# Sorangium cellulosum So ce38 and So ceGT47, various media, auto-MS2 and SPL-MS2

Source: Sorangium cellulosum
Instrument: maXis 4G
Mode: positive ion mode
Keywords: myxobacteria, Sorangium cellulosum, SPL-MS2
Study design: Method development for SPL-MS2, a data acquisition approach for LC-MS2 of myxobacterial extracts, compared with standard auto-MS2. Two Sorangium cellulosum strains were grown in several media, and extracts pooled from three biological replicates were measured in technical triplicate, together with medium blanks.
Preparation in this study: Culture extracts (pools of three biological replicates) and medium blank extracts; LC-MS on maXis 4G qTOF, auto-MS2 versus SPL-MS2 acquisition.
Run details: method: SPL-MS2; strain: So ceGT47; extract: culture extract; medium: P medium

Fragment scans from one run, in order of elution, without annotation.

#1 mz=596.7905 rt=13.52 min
```text
460.2153   100
250.1258   96
578.3288   43
278.1204   24
461.2165   24
268.1369   21
442.2028   21
579.3329   18
251.1286   17
560.3161   15
414.2090   14
542.3045   13
372.1965   12
580.3362   12
311.2018   11
443.2094   9
279.1230   9
424.1905   8
```

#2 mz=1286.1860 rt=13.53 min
```text
654.3419   100
655.3434   35
614.3497   15
656.3473   12
651.3357   9
651.8326   8
967.5095   7
596.3367   7
615.3547   6
597.3429   5
652.3347   5
968.0128   4
688.2747   4
```

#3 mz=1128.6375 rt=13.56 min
```text
614.3494   100
596.3378   74
615.3532   48
597.3423   29
616.3529   21
598.3405   10
499.3033   9
460.2146   8
578.3276   8
278.1207   6
250.1262   6
654.3422   5
617.3502   5
461.2234   4
655.3445   4
560.3165   3
599.3406   3
```

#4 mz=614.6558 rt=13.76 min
```text
250.1253   100
426.2097   45
444.2180   38
251.1285   17
462.2288   17
278.1199   16
596.3362   16
598.3558   14
562.3315   12
408.1994   10
597.3412   9
442.2033   9
427.2120   9
544.3207   9
599.3562   9
458.2008   8
268.1370   8
296.1295   7
```

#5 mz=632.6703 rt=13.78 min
```text
250.1254   100
460.2140   43
442.2043   39
614.3469   37
596.3376   36
597.3405   32
615.3521   19
268.1363   18
578.3284   18
251.1291   17
278.1201   12
269.1391   11
266.1216   9
252.1210   8
461.2164   8
430.2057   7
579.3323   7
444.2049   7
```

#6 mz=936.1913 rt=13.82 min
```text
195.1745   100
917.6138   89
441.2994   76
459.3084   72
918.6169   61
899.6024   46
287.1623   36
900.6031   34
423.2881   33
217.1216   32
261.2200   32
881.5922   30
275.2359   26
233.1893   26
219.1743   24
882.5865   23
460.3133   22
785.5690   22
```

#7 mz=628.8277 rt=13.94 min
```text
250.1255   100
610.3542   75
474.2281   54
611.3573   38
268.1361   22
456.2181   22
278.1214   19
251.1276   19
475.2317   17
592.3442   16
612.3577   15
386.2139   9
457.2216   9
593.3440   8
438.2097   8
384.1960   7
574.3358   7
266.1220   7
```

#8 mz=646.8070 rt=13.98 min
```text
250.1255   100
610.3540   85
474.2289   57
628.3644   39
456.2188   33
611.3563   28
268.1368   27
264.1414   26
251.1293   25
592.3436   21
629.3665   18
475.2323   15
612.3569   12
278.1215   12
266.1206   10
282.1518   9
384.1982   9
457.2251   9
```

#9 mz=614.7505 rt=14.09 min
```text
596.3391   100
250.1254   93
578.3278   68
597.3411   33
579.3315   32
354.1871   28
372.1982   25
560.3178   24
460.2143   24
278.1227   21
266.1200   18
267.1257   18
400.1928   17
251.1271   15
402.2130   14
598.3452   14
461.2152   13
561.3194   13
```

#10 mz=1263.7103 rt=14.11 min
```text
596.3393   100
614.3499   65
597.3421   42
615.3524   27
578.3289   13
598.3416   11
616.3503   9
579.3312   5
632.3594   4
560.3170   4
```

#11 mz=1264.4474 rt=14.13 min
```text
596.3400   100
614.3502   63
597.3422   35
615.3528   22
598.3421   12
578.3281   11
632.3610   7
616.3533   7
579.3317   4
599.3416   3
```

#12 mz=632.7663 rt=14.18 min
```text
250.1258   100
596.3391   76
578.3278   49
278.1211   34
597.3428   33
579.3307   25
372.1978   23
460.2140   21
251.1286   18
430.2043   17
560.3171   16
266.1205   16
442.2023   16
354.1870   16
268.1361   13
614.3477   13
400.1932   10
561.3210   10
```

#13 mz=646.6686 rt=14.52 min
```text
250.1254   100
610.3546   86
592.3425   62
611.3552   38
474.2290   32
266.1212   27
593.3453   19
416.2226   18
278.1187   18
398.2123   16
251.1286   15
368.2001   15
386.2134   14
574.3324   14
444.2218   13
268.1361   13
414.2101   13
384.1981   12
```

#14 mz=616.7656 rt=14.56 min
```text
444.2198   100
250.1256   86
598.3546   62
426.2083   36
445.2227   32
268.1359   30
599.3568   27
580.3436   23
278.1206   19
266.1207   16
251.1291   15
427.2113   12
581.3478   9
562.3311   9
600.3566   9
446.2210   8
372.1996   8
296.1312   8
```

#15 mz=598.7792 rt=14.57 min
```text
444.2185   100
250.1254   85
580.3422   42
426.2092   38
268.1354   34
445.2220   30
251.1280   23
581.3474   19
278.1205   17
427.2112   15
562.3336   14
372.1963   11
544.3222   11
354.1854   10
266.1201   9
267.1250   9
398.2149   9
446.2212   8
```

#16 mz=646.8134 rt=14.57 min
```text
610.3535   100
250.1259   98
592.3432   85
611.3568   42
593.3477   32
278.1206   26
386.2128   26
414.2076   24
384.1974   23
266.1204   22
574.3338   21
474.2297   20
251.1291   19
368.2039   18
268.1360   18
416.2255   17
456.2198   16
628.3632   14
```

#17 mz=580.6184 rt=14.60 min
```text
250.1261   100
444.2175   76
463.2328   52
426.2022   49
303.2323   42
445.2291   40
```

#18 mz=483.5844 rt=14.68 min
```text
387.2124   100
313.2724   45
388.2156   31
314.2771   16
389.2160   9
421.3051   8
325.2144   7
239.2369   6
275.1228   6
424.2854   5
173.0194   5
293.1898   5
377.2787   5
369.2070   4
```

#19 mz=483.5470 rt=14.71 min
```text
387.2134   100
388.2172   20
300.2889   20
313.2722   18
461.3225   17
443.3143   15
314.2760   8
444.3155   7
462.3272   7
275.1260   6
389.2199   5
325.2127   4
347.2192   4
259.1256   4
421.3048   4
212.0795   3
369.2037   3
```

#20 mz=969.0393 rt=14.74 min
```text
367.3198   100
368.3242   28
508.3376   15
483.3051   11
509.3434   7
336.3250   4
339.2883   4
```

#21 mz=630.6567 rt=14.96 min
```text
458.2348   100
612.3688   86
250.1258   76
613.3730   40
268.1353   27
440.2233   26
459.2372   21
594.3592   18
266.1203   15
576.3441   13
278.1199   13
251.1284   12
441.2288   12
386.2144   12
320.1295   11
460.2376   11
614.3712   10
296.1318   9
```

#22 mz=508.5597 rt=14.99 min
```text
367.3200   100
368.3240   36
336.3245   17
337.3313   7
216.0605   5
343.6569   4
366.9357   4
369.3265   4
429.3217   3
```

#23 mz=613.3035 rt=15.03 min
```text
472.2506   100
250.1258   85
454.2396   57
596.3385   49
398.2148   38
473.2544   34
268.1353   31
597.3416   21
442.2006   19
296.1310   17
560.3154   17
424.1909   16
251.1285   15
266.1218   15
578.3320   12
278.1207   12
269.1416   11
455.2453   11
```

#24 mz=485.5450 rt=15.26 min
```text
463.3416   100
464.3454   36
423.3228   31
445.3295   29
467.3119   23
424.3270   21
261.1283   14
256.2631   14
465.3491   12
446.3323   11
389.2262   11
425.3008   9
251.1464   8
397.2424   8
468.2860   7
381.2769   7
427.3221   7
```

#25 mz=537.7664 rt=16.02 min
```text
251.2371   100
233.2257   38
252.2395   27
269.2462   18
502.4700   12
195.1739   11
501.4672   10
167.1432   10
234.2285   9
177.1664   8
209.1900   8
462.3248   7
519.4720   7
327.1620   7
199.1716   6
366.2025   5
```

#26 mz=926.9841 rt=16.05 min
```text
628.3434   100
629.3535   70
908.5587   63
909.5620   59
688.5237   45
831.4789   44
471.2916   37
715.5337   37
890.5483   35
610.3350   34
730.5521   34
764.6666   32
713.5526   32
830.4851   32
700.5223   30
729.5514   29
537.4797   27
630.3566   26
```

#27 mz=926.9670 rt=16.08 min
```text
628.3461   100
908.5652   64
909.5658   31
471.2925   29
830.4861   26
629.3511   25
890.5613   24
328.1905   20
813.4727   20
610.3370   17
453.2881   17
812.4733   16
568.3210   16
831.4876   15
285.1455   15
387.1985   15
910.5812   15
611.3416   14
```

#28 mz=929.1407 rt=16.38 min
```text
910.5807   100
911.5844   87
570.3395   25
912.5905   24
892.5677   24
568.3224   18
893.5735   17
586.3350   17
660.5285   14
688.5251   14
552.3315   14
814.4865   12
534.3193   11
786.4919   9
610.3327   9
630.3599   9
913.5801   9
815.4929   8
```

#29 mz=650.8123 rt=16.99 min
```text
509.4918   100
510.4946   43
511.4974   11
268.2630   5
309.2782   4
```

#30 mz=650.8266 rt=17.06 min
```text
509.4911   100
510.4938   37
511.4998   10
268.2628   9
383.2538   5
```

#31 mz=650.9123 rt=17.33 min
```text
509.4918   100
510.4953   43
511.4959   11
268.2631   7
285.2813   3
211.2427   3
383.2562   3
283.2618   3
```

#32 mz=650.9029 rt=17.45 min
```text
509.4918   100
510.4944   39
268.2636   10
511.4969   7
```

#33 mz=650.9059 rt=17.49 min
```text
509.4916   100
510.4950   42
268.2628   11
511.4960   8
383.2552   4
267.2681   3
```

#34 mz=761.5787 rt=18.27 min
```text
588.5330   100
570.5214   75
589.5357   34
571.5273   31
620.5242   21
602.5101   14
650.5145   13
552.5106   13
590.5398   12
553.5162   11
318.2783   10
621.5264   10
603.5151   9
711.5401   8
714.5602   8
660.5246   8
572.5307   8
618.5042   7
```

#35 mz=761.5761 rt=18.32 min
```text
588.5324   100
570.5226   81
589.5367   40
571.5258   34
552.5125   15
318.2801   14
602.5126   10
711.5420   10
620.5189   9
572.5281   8
568.5070   8
553.5106   8
590.5372   7
622.5203   7
221.1885   6
623.5216   6
729.5474   6
584.4948   6
```

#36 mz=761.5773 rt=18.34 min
```text
588.5330   100
570.5222   71
589.5334   38
571.5271   24
620.5236   18
590.5393   18
552.5101   18
588.4954   16
572.5262   13
318.2774   11
621.5226   11
300.2659   10
622.5183   9
701.5527   9
553.5141   8
660.5285   8
602.5090   8
338.3402   8
```

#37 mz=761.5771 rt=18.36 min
```text
588.5333   100
570.5209   77
589.5367   59
571.5269   33
588.4999   23
570.4857   21
552.5113   15
568.5045   15
660.5301   14
572.5294   14
586.5146   13
602.5089   12
621.5282   11
650.5096   11
318.2773   11
552.4767   10
590.5394   10
622.5145   9
```

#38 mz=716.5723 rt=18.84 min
```text
574.5516   100
572.5375   59
573.5413   42
556.5428   38
304.2992   36
348.3245   36
575.5576   31
554.5261   29
557.5439   23
555.5320   18
305.3037   17
622.5113   16
648.5328   16
285.2581   13
576.5361   11
576.5586   11
623.5129   11
650.5072   9
```

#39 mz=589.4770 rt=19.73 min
```text
589.4793   100
587.4637   12
302.2809   12
270.2784   12
366.3352   7
306.2841   6
207.2100   6
320.2952   6
573.5418   5
303.2729   5
323.3005   5
```

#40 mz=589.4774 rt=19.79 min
```text
589.4780   100
302.2844   13
320.2971   9
587.4629   7
285.2588   5
321.3011   5
469.3308   5
561.5289   5
573.5297   5
413.2687   4
257.2245   4
```

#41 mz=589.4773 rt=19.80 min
```text
589.4779   100
587.4612   18
302.2831   14
285.2572   13
320.2956   11
321.2939   7
271.2814   6
270.2773   5
303.2713   5
286.2594   5
505.4068   4
```

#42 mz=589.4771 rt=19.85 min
```text
589.4764   100
587.4580   20
302.2829   14
549.4337   8
285.2563   7
565.4742   5
303.2906   5
377.3154   5
270.2737   5
550.4518   5
321.2945   4
```

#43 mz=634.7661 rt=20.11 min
```text
493.4592   100
269.2833   47
494.4656   33
593.4896   29
285.2774   16
383.2519   12
270.2868   11
594.4902   9
495.5126   8
495.4680   7
251.2356   7
380.3321   6
626.1215   6
379.3319   5
241.2491   5
268.2616   5
595.4905   5
398.3418   5
```

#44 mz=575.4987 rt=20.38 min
```text
575.4982   100
304.2994   21
323.3044   14
561.5325   13
306.2793   10
573.4814   10
325.3183   8
553.4975   7
339.3351   7
559.5055   5
```

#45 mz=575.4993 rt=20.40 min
```text
575.4987   100
306.2772   7
325.3166   7
561.5344   5
308.2929   5
529.4194   5
573.4830   4
```

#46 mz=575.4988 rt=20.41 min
```text
575.4982   100
529.4206   13
304.2967   8
573.4907   7
322.3099   6
552.4993   5
306.2775   5
325.3234   5
339.3369   4
```

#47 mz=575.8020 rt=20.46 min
```text
529.4203   100
304.2995   56
552.5010   45
530.4232   44
308.2942   39
322.3082   38
573.4832   35
325.3204   34
339.3359   32
559.5035   25
535.4965   25
```

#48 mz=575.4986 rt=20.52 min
```text
575.4988   100
529.4203   11
573.4839   10
573.4477   5
477.8246   5
552.4979   5
507.4402   4
```
